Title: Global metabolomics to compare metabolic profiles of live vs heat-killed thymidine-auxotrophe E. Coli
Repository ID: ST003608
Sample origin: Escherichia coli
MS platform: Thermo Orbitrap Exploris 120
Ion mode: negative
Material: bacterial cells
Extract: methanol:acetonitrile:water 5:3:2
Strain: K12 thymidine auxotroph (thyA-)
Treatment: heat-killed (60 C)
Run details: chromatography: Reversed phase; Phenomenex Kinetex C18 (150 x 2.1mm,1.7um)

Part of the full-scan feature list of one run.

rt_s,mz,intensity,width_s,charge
187,91.317,2.6e5,2,-
187,348.093,1.1e5,1,-
187,150.887,1.0e5,5,-
187,631.365,1.0e5,11,-
187,375.070,1.0e5,15,-
187,618.485,8.8e4,2,-
187,848.593,8.6e4,4,-
187,138.020,7.6e4,4,-
187,313.165,7.2e4,3,-
187,718.530,7.0e4,4,-
187,788.553,6.4e4,2,-
187,746.454,6.1e4,3,-
187,759.528,1.1e5,3,-
187,156.866,1.0e5,7,-
187,355.029,1.0e5,10,-
187,83.025,3.7e5,2,-
187,96.922,2.7e5,5,-
187,734.436,1.2e5,48,-
187,828.569,9.0e4,2,-
187,202.076,7.9e4,1,-
187,480.119,6.9e4,1,-
187,456.281,6.3e4,2,-
188,407.060,1.2e5,31,-
188,604.354,1.2e5,7,-
188,157.863,1.3e5,8,-
188,733.503,1.1e5,5,-
188,144.041,7.4e4,4,-
188,160.869,1.2e5,2,-
188,445.248,9.0e4,3,-
188,798.558,8.2e4,5,-
188,96.020,7.9e4,10,-
188,351.087,7.9e4,2,-
188,564.251,7.8e4,3,-
188,749.628,7.6e4,4,-
188,365.297,7.6e4,2,-
188,792.405,1.1e5,5,-
188,134.011,6.7e4,5,-
189,365.280,5.3e5,17,-
189,509.383,3.6e5,5,1
189,91.317,3.0e5,2,-
189,714.508,2.6e5,2,-
189,367.247,2.6e5,5,-
189,714.428,2.0e5,3,-
189,509.329,1.7e5,3,-
189,91.816,1.1e5,1,-
189,493.313,9.8e4,4,-
189,473.270,9.8e4,3,-
189,269.249,6.3e4,3,-
189,347.094,6.8e5,58,-
189,760.467,2.9e5,11,-
189,645.130,1.9e5,2,1
189,565.245,1.2e5,8,-
189,703.598,1.2e5,9,-
189,349.073,1.0e5,3,-
189,366.222,8.2e4,4,-
189,474.388,8.2e4,4,-
189,615.372,8.2e4,3,-
189,127.841,8.1e4,4,-
189,730.602,6.3e4,2,-
189,647.306,7.2e5,51,-
189,509.386,3.6e5,6,-
189,351.231,1.6e5,16,-
189,504.211,1.0e5,2,-
189,733.612,8.7e4,6,-
189,361.278,8.5e4,3,-
189,114.020,8.0e4,2,-
189,484.331,7.7e4,6,-
189,559.308,6.8e4,2,-
189,280.051,6.1e4,3,-
189,509.330,2.2e5,26,-
189,657.456,1.8e5,4,-
189,365.289,1.7e5,4,-
189,127.341,1.7e5,8,-
189,156.945,1.3e5,16,-
189,596.453,1.3e5,2,-
189,72.607,1.2e5,68,-
189,365.235,1.2e5,4,-
189,547.422,1.1e5,8,-
189,632.430,1.1e5,4,-
189,309.174,1.1e5,21,-
189,169.389,1.1e5,1,-
189,119.947,1.1e5,25,-
189,630.370,1.0e5,5,-
189,419.133,8.9e4,3,-
189,305.216,8.9e4,2,-
189,525.357,8.4e4,3,-
189,377.299,7.8e4,4,-
190,80.975,1.4e5,13,-
190,429.213,8.8e4,3,-
190,315.254,7.9e4,4,-
190,195.976,6.9e4,3,-
190,513.339,6.4e4,3,-
190,824.647,1.4e5,18,-
190,118.933,1.2e5,7,-
190,343.041,9.7e4,2,-
190,443.233,9.3e4,3,-
190,187.098,8.7e4,9,-
190,732.546,7.3e4,8,-
190,419.169,7.0e4,5,-
190,705.518,7.0e4,2,-
190,395.239,1.2e5,11,-
190,288.072,1.0e5,6,-
191,91.317,2.5e5,3,-
191,136.026,1.3e5,5,-
191,146.035,1.2e5,8,-
191,759.528,1.0e5,2,-
191,716.425,9.8e4,3,-
191,280.046,9.6e4,19,-
191,443.225,6.3e4,3,-
191,127.897,1.2e5,2,-
191,134.866,8.5e4,3,-
191,83.025,3.2e5,1,-
191,82.972,9.9e4,7,-
191,160.868,2.6e5,6,-
191,705.580,2.0e5,4,-
191,411.288,1.1e5,8,-
191,611.383,1.0e5,2,-
191,727.632,9.8e4,7,-
191,351.069,9.1e4,7,-
191,438.308,7.7e4,2,-
191,506.209,7.6e4,2,-
191,415.291,7.3e4,2,-
191,719.487,7.2e4,2,-
191,551.131,5.9e4,2,-
191,299.045,5.7e4,2,-
192,732.438,2.4e5,10,-
192,134.897,2.1e5,1,-
192,513.303,1.3e5,19,-
192,708.580,1.2e5,2,-
192,351.087,1.1e5,11,-
192,449.294,1.1e5,6,-
192,899.624,1.0e5,17,-
192,169.389,1.0e5,5,-
192,592.336,9.9e4,5,-
192,793.401,8.3e4,5,-
192,643.348,7.6e4,5,-
192,313.165,6.9e4,3,-
192,425.213,5.8e4,3,-
192,155.866,6.4e5,42,-
192,369.268,4.9e5,6,-
192,787.550,2.9e5,4,1
192,819.493,2.0e5,4,-
192,84.615,1.7e5,3,-
192,156.866,1.1e5,11,-
192,762.464,1.1e5,2,-
192,126.905,1.0e5,7,-
192,429.245,9.8e4,10,-
192,497.129,9.1e4,2,-
192,744.546,6.3e4,2,-
192,84.727,5.3e4,3,-
192,828.569,8.9e4,2,-
192,719.345,6.5e4,2,-
192,162.866,1.7e5,8,-
192,261.985,1.5e5,6,-
192,445.248,9.5e4,2,-
192,631.365,9.5e4,3,-
193,291.066,1.7e5,10,-
193,161.914,1.1e5,5,-
193,365.241,9.5e4,1,-
193,315.254,8.8e4,3,-
193,721.502,6.5e4,2,-
193,473.271,5.8e4,2,-
193,298.156,1.2e5,12,-
193,820.496,1.1e5,3,-
193,389.293,1.1e5,2,-
193,148.994,9.6e4,3,-
193,402.145,9.0e4,2,-
193,365.293,8.7e4,3,-
193,535.413,7.7e4,5,-
193,367.246,2.6e5,2,-
193,769.544,9.3e4,4,-
193,525.357,7.6e4,1,-
194,158.871,4.1e5,31,-
194,833.504,9.5e4,2,-
194,91.816,9.5e4,5,-
194,180.034,8.9e4,2,-
194,269.249,3.8e5,3,1
194,573.322,1.7e5,5,-
194,266.151,1.3e5,10,-
194,150.887,1.0e5,9,-
194,74.027,1.0e5,6,-
194,365.250,5.4e5,12,-
194,367.247,2.7e5,4,-
194,444.262,2.3e5,2,-
194,669.240,2.2e5,4,-
194,511.334,1.6e5,31,-
194,349.073,1.3e5,13,-
194,669.299,1.1e5,14,-
194,398.258,9.8e4,11,-
194,559.308,9.1e4,2,-
194,479.297,7.7e4,5,-
194,280.974,7.6e4,2,-
194,510.340,6.3e4,3,-
194,369.268,4.3e5,3,1
194,493.188,1.3e5,9,-
194,761.511,8.1e4,3,-
194,277.058,7.7e4,6,-
194,355.029,7.6e4,4,-
194,581.434,7.5e4,2,-
194,722.607,7.3e4,5,-
194,135.902,7.2e4,2,-
194,513.314,7.2e4,1,-
194,429.214,7.1e4,4,-
195,509.385,4.1e5,3,-
195,125.900,2.5e5,8,-
195,169.834,2.4e5,6,-
195,365.284,2.0e5,4,-
195,755.654,1.4e5,3,-
195,667.314,1.3e5,8,-
195,686.557,1.1e5,8,-
195,515.362,9.2e4,1,-
195,677.598,8.9e4,3,-
195,848.594,7.8e4,3,-
195,542.300,6.4e4,2,-
195,365.252,4.3e5,4,-
195,690.284,1.0e5,4,-
195,749.631,7.9e4,2,-
195,369.268,4.2e5,3,1
195,91.317,2.3e5,7,-
195,471.274,1.2e5,11,-
195,504.211,8.4e4,6,-
195,351.069,1.0e5,3,-
195,375.070,1.0e5,10,-
195,411.288,7.9e4,8,-
195,413.231,7.2e4,4,-
196,708.581,1.0e5,3,-
196,547.422,9.1e4,6,-
196,725.284,7.2e4,5,-
196,397.235,5.5e4,2,-
196,715.583,5.3e4,2,-
196,136.899,9.1e4,2,-
196,91.567,5.6e4,4,-
196,829.565,8.7e4,3,-
196,497.129,7.6e4,3,-
196,115.004,7.4e4,2,-
196,305.216,7.1e4,2,-
196,149.905,7.9e4,5,-
196,565.245,6.9e4,3,-
197,134.897,1.9e5,5,-
197,762.464,1.2e5,7,-
197,128.035,1.1e5,5,-
197,534.354,1.0e5,6,-
197,88.004,9.4e4,7,-
197,180.034,8.1e4,7,-
197,123.019,5.6e4,5,-
197,749.350,2.8e5,3,1
197,419.133,1.0e5,4,-
197,525.357,9.9e4,9,-
197,365.239,9.4e4,2,-
197,587.323,8.8e4,2,-
197,127.897,8.6e4,5,-
197,748.521,8.4e4,4,-
197,89.024,1.0e5,5,-
197,611.383,9.2e4,2,-
197,501.229,8.9e4,9,-
197,138.020,8.7e4,4,-
197,816.496,8.6e4,6,-
197,529.297,8.4e4,5,-
197,523.216,8.1e4,2,-
197,171.832,6.9e4,2,-
198,83.025,3.8e5,2,-
198,584.401,9.5e4,4,-
198,447.245,8.6e4,8,-
198,727.633,8.6e4,3,-
198,509.386,3.4e5,6,-
198,592.337,1.4e5,2,-
198,169.389,1.1e5,5,-
198,146.035,9.8e4,6,-
198,161.914,9.1e4,6,-
198,716.425,7.3e4,2,-
198,72.943,1.6e5,8,-
198,694.270,1.3e5,12,-
198,596.453,1.1e5,13,-
198,160.937,9.8e4,9,-
198,419.169,9.6e4,9,-
198,275.059,8.5e4,6,-
198,438.307,7.0e4,5,-
198,829.565,6.9e4,2,-
198,673.395,5.6e4,2,-
199,703.593,1.5e5,4,-
199,731.605,6.8e4,2,-
199,702.537,6.1e4,2,-
199,591.342,1.9e5,2,-
199,650.305,1.6e5,2,-
199,564.250,9.5e4,4,-
199,848.594,7.0e4,2,-
199,121.030,1.4e5,3,-
199,336.966,1.1e5,36,-
199,706.566,1.1e5,8,-
199,604.354,1.1e5,5,-
199,615.371,9.7e4,4,-
199,343.041,9.1e4,5,-
199,667.474,8.3e4,2,-
199,415.292,8.0e4,3,-
199,351.069,7.8e4,2,-
199,65.372,6.5e4,2,-
199,96.020,8.6e4,10,-
199,587.323,7.6e4,1,-
199,751.539,7.5e4,1,-
199,160.869,7.4e4,3,-
200,505.206,2.2e5,6,-
200,149.905,9.0e4,4,-
200,693.545,1.5e5,12,-
200,753.590,1.3e5,25,-
200,461.340,1.2e5,4,-
200,348.095,1.1e5,2,-
200,248.582,1.0e5,3,-
200,197.077,9.4e4,8,-
200,138.020,8.1e4,5,-
200,447.244,6.1e4,2,-
200,369.268,4.1e5,5,-
200,703.600,1.4e5,4,-
200,415.211,1.3e5,24,-
200,715.512,1.1e5,13,-
200,355.029,1.0e5,9,-
200,630.370,9.0e4,3,-
200,202.076,8.2e4,3,-
200,83.948,5.3e4,6,-
201,365.250,4.6e5,7,-
201,91.317,2.3e5,3,-
201,402.141,1.8e5,1,-
201,504.212,1.1e5,6,-
201,161.100,6.3e4,2,-
201,173.046,5.6e4,3,-
201,694.584,3.8e5,20,-
201,367.246,2.8e5,6,-
201,396.296,1.1e5,10,-
201,561.356,1.1e5,7,-
201,714.580,8.7e4,2,-
201,704.592,7.0e4,4,-
201,315.254,6.1e4,3,-
201,705.580,2.5e5,7,-
201,677.511,2.3e5,51,-
201,701.539,8.9e4,6,-
201,470.261,2.4e5,4,-
201,445.248,1.3e5,2,-
201,666.319,9.7e4,1,-
201,547.235,9.2e4,14,-
201,163.037,8.2e4,3,-
201,757.556,7.6e4,15,-
201,484.331,7.4e4,2,-
202,423.145,1.9e5,6,-
202,554.850,1.5e5,8,-
202,351.069,9.5e4,5,-
202,453.281,9.3e4,3,-
202,202.082,7.0e4,2,-
202,754.550,1.9e5,7,-
202,657.460,1.3e5,9,-
202,751.637,1.2e5,12,-
202,345.174,8.6e4,7,-
202,365.278,3.5e5,11,-
202,684.551,1.2e5,6,-
202,119.947,1.1e5,9,-
202,611.383,1.1e5,11,-
202,618.484,6.6e4,1,-
202,509.386,2.9e5,3,-
202,692.578,2.8e5,22,-
202,677.583,2.5e5,27,-
202,626.563,2.2e5,2,-
202,391.252,1.6e5,2,-
202,669.298,1.2e5,3,-
202,667.314,1.0e5,4,-
202,134.011,7.1e4,3,-
202,163.026,5.8e4,2,-
203,693.581,7.2e5,22,-
203,331.241,6.1e5,2,1
203,625.560,3.2e5,3,-
203,526.377,1.6e5,8,-
203,91.816,9.1e4,9,-
203,492.193,6.9e4,3,-
203,128.960,6.3e4,2,-
203,91.317,2.0e5,1,-
203,402.142,1.6e5,12,-
203,538.396,1.4e5,8,-
203,793.400,1.1e5,5,-
203,429.245,1.1e5,5,-
203,65.014,1.0e5,14,-
203,339.230,8.1e4,6,-
203,630.370,7.8e4,4,-
203,116.934,1.8e5,7,-
203,82.972,1.4e5,3,-
203,156.866,9.9e4,4,-
203,457.275,9.0e4,4,-
203,718.531,8.8e4,2,-
204,450.262,7.5e4,3,-
204,140.976,6.8e4,2,-
204,691.575,4.8e5,21,-
204,365.249,4.1e5,10,-
204,91.317,2.0e5,3,-
204,149.995,1.5e5,5,-
204,657.455,1.4e5,4,-
204,114.949,1.1e5,4,-
204,691.511,9.6e4,5,-
204,298.156,8.4e4,9,-
204,501.229,6.7e4,2,-
204,369.268,4.6e5,3,-
204,687.560,2.2e5,12,-
204,715.423,1.9e5,8,-
204,127.341,1.6e5,3,-
204,158.912,1.2e5,5,-
